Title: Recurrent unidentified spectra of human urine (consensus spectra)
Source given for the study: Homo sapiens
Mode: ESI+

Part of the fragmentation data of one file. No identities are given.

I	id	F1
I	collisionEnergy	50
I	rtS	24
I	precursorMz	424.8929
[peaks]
(90.9762 100)
(106.9501 10)
(220.9342 2)
$$$$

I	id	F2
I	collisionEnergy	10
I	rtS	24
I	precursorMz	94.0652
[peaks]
(62.0239 1)
(71.0292 12)
(80.0345 1)
(83.0374 1)
(94.0652 100)
$$$$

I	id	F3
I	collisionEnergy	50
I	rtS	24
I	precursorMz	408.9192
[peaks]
(90.9763 100)
$$$$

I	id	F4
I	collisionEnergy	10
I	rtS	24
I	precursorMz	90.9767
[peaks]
(56.9648 20)
(61.0074 4)
(61.0397 2)
(62.9818 3)
(68.0075 8)
(70.0126 37)
(71.0291 2)
(72.0809 5)
(77.0128 14)
(79.0180 100)
(80.0344 2)
(86.0181 2)
(88.0232 39)
(90.9767 49)
$$$$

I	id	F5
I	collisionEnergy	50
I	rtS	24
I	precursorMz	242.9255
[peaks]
(84.0805 3)
(84.9595 6)
(86.9924 3)
(98.9776 3)
(105.0031 4)
(116.9881 12)
(117.9889 3)
(118.9857 3)
(134.9987 62)
(135.9994 19)
(136.9962 12)
(144.9831 15)
(145.9838 5)
(146.9806 3)
(153.0093 29)
(154.0101 9)
(155.0067 5)
(162.9937 100)
(163.9944 30)
(164.9911 21)
(172.0566 3)
(172.9780 7)
(190.0671 3)
(190.9886 48)
(191.9894 16)
(192.9858 10)
(218.9836 8)
(219.9845 3)
(222.9817 3)
(232.9660 3)
$$$$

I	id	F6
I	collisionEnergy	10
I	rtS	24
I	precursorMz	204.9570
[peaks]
(60.0807 4)
(90.9766 100)
(130.1226 3)
(144.9921 8)
(146.0812 7)
(163.0027 4)
(204.9572 10)
$$$$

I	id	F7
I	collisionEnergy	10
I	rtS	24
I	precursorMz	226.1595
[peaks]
(180.1751 1)
(208.0430 1)
(220.9066 1)
(226.1595 100)
$$$$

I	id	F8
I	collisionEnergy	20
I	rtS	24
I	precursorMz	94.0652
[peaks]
(62.0239 3)
(71.0292 28)
(80.0345 1)
(82.0139 1)
(94.0652 100)
$$$$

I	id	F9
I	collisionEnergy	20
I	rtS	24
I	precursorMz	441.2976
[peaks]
(315.1567 1)
(441.2977 100)
$$$$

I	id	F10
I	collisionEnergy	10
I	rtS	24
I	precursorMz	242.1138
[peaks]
(182.0414 2)
(182.9626 3)
(200.0518 6)
(200.9733 35)
(218.9482 10)
(218.9838 87)
(219.0351 3)
(219.9850 3)
(223.9892 36)
(224.1033 2)
(233.0109 5)
(236.9587 5)
(242.1137 100)
$$$$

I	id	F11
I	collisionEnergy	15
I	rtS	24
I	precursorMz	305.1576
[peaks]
(235.0083 3)
(244.9923 38)
(259.2423 2)
(263.0031 100)
(264.0047 5)
(277.0309 5)
(305.1580 53)
$$$$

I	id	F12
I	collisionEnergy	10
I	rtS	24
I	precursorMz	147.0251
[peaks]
(86.9928 1)
(110.0089 1)
(119.0304 5)
(128.0195 18)
(129.0147 1)
(130.0170 1)
(137.0410 4)
(147.0253 100)
$$$$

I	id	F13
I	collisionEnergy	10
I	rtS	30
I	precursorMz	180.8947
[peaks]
(180.8967 100)
(180.9924 1)
$$$$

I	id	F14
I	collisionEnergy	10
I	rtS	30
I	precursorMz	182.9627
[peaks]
(84.9599 14)
(86.9934 2)
(102.9704 4)
(108.9632 4)
(113.9638 13)
(121.0278 3)
(134.9991 9)
(138.9865 2)
(141.9588 44)
(142.0461 6)
(144.9835 5)
(145.0346 3)
(154.9678 8)
(155.0017 2)
(155.0193 14)
(159.9693 12)
(160.0125 4)
(160.0455 2)
(160.0640 5)
(162.9388 3)
(162.9940 13)
(164.9860 5)
(171.0141 2)
(171.9440 16)
(172.9784 100)
(173.0297 24)
(173.0581 11)
(179.9748 3)
(180.0194 3)
(180.9494 36)
(182.9629 38)
$$$$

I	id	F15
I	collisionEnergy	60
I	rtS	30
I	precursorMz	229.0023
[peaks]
(56.9649 50)
(84.9599 9)
(100.0759 2)
(105.0035 3)
(114.9555 3)
(119.0303 3)
(127.0070 3)
(132.9660 12)
(134.9991 9)
(143.0016 3)
(144.9836 2)
(150.9766 6)
(154.9354 4)
(155.0017 6)
(158.0664 4)
(159.0673 14)
(160.9610 4)
(161.0123 3)
(162.9939 7)
(172.9237 3)
(172.9460 6)
(173.0122 5)
(177.0785 2)
(190.9354 7)
(190.9565 100)
(200.9409 5)
(208.9671 49)
(218.9514 10)
$$$$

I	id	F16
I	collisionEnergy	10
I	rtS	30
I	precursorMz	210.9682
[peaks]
(70.0649 5)
(129.0141 3)
(134.0965 10)
(147.0253 14)
(170.0480 15)
(182.9967 12)
(187.0628 9)
(188.0074 14)
(188.0224 3)
(188.0587 100)
(192.9981 4)
(193.0457 4)
(193.0857 3)
(200.9190 11)
(201.0072 14)
(206.0687 5)
$$$$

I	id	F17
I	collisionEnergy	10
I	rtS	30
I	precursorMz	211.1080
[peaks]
(70.0652 1)
(125.0235 1)
(129.0146 1)
(134.0967 2)
(147.0253 3)
(164.9859 1)
(170.0482 4)
(182.9080 1)
(182.9967 4)
(187.0629 2)
(188.0074 2)
(188.0587 21)
(192.9408 1)
(192.9983 1)
(193.0463 1)
(200.9190 2)
(201.0074 4)
(206.0695 1)
(211.1079 100)
$$$$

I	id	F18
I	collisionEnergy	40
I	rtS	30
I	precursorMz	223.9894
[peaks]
(86.9930 2)
(98.9781 4)
(116.9887 18)
(126.9730 2)
(134.9992 74)
(144.9836 19)
(153.0099 17)
(162.9942 100)
(172.9785 16)
(190.9892 90)
(200.9735 4)
(218.9841 18)
$$$$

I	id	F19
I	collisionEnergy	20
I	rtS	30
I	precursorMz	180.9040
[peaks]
(104.9925 2)
(162.9979 1)
(180.9041 100)
$$$$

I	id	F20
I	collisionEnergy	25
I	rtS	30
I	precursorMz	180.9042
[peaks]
(62.9818 1)
(78.9558 2)
(104.9924 1)
(105.0336 1)
(180.9042 100)
$$$$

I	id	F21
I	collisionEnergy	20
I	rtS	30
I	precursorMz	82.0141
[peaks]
(56.9650 100)
(58.9981 89)
(70.9980 2)
(71.0294 9)
(77.0087 42)
(79.0181 4)
(82.0141 31)
$$$$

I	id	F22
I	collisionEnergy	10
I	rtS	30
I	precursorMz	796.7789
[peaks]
(122.9236 53)
(190.9111 24)
(206.8850 8)
(236.9040 7)
(242.9246 32)
(258.8986 100)
(274.8725 54)
(304.8918 27)
(320.8664 33)
(326.8861 10)
(342.8600 5)
(372.8794 21)
(378.8997 19)
(388.8541 24)
(394.8736 80)
(408.9186 6)
(410.8475 40)
(424.8929 14)
(440.8671 81)
(441.8687 6)
(446.8870 14)
(456.8420 53)
(462.8611 57)
(478.8350 23)
(492.8796 6)
(508.8549 65)
(509.8560 6)
(524.8297 91)
(525.8304 7)
(530.8483 7)
(576.8424 34)
(592.8171 29)
(644.8299 17)
(660.8044 36)
(712.8172 5)
(728.7930 6)
$$$$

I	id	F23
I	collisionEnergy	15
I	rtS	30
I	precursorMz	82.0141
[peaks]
(56.9651 72)
(58.9982 49)
(61.0077 7)
(62.0242 2)
(70.0130 16)
(70.9982 2)
(71.0295 5)
(77.0088 10)
(79.0183 5)
(82.0142 100)
$$$$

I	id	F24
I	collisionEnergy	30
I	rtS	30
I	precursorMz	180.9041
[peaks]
(52.9390 2)
(62.9818 8)
(78.9558 18)
(96.8805 4)
(105.0337 5)
(110.0711 5)
(110.1412 4)
(113.0040 4)
(119.1000 4)
(174.9848 5)
(178.2256 9)
(180.9041 100)
$$$$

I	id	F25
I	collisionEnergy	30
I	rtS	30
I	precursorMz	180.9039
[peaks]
(51.9981 3)
(62.9817 13)
(71.0062 4)
(78.9556 15)
(81.8857 5)
(104.9922 10)
(105.0336 6)
(112.8956 8)
(174.9850 8)
(178.2250 7)
(180.9041 100)
$$$$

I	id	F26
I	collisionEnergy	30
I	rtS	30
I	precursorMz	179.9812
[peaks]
(82.0139 10)
(100.0245 56)
(105.0336 8)
(118.0351 7)
(138.9642 6)
(156.9747 100)
(161.9802 4)
(170.9902 2)
(174.9853 27)
$$$$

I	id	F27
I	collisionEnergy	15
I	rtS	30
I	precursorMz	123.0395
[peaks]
(56.9652 11)
(68.9822 15)
(70.0127 3)
(79.0178 25)
(82.0137 5)
(86.9925 45)
(88.0230 15)
(95.0488 3)
(100.0239 18)
(105.0028 100)
(118.0341 5)
$$$$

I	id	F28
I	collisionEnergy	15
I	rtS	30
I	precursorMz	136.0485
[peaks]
(91.0546 1)
(117.9908 2)
(136.0485 100)
$$$$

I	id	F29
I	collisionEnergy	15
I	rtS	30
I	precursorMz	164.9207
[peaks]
(164.9209 100)
$$$$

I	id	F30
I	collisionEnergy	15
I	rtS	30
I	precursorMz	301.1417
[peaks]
(186.9231 60)
(188.9561 4)
(202.9714 2)
(204.9337 100)
(206.9666 2)
(214.9181 4)
(216.9514 3)
(217.9522 11)
(218.9485 7)
(220.9813 5)
(222.9443 23)
(232.9287 8)
(234.9617 3)
(235.9629 7)
(236.9589 4)
(240.9535 16)
(241.9547 4)
(242.9946 5)
(249.9895 2)
(258.9635 17)
(259.9762 9)
(260.0104 7)
(260.9701 5)
(261.0058 15)
(272.9085 52)
(273.9097 6)
(277.9848 10)
(278.9807 3)
(290.9191 40)
(291.9196 5)
$$$$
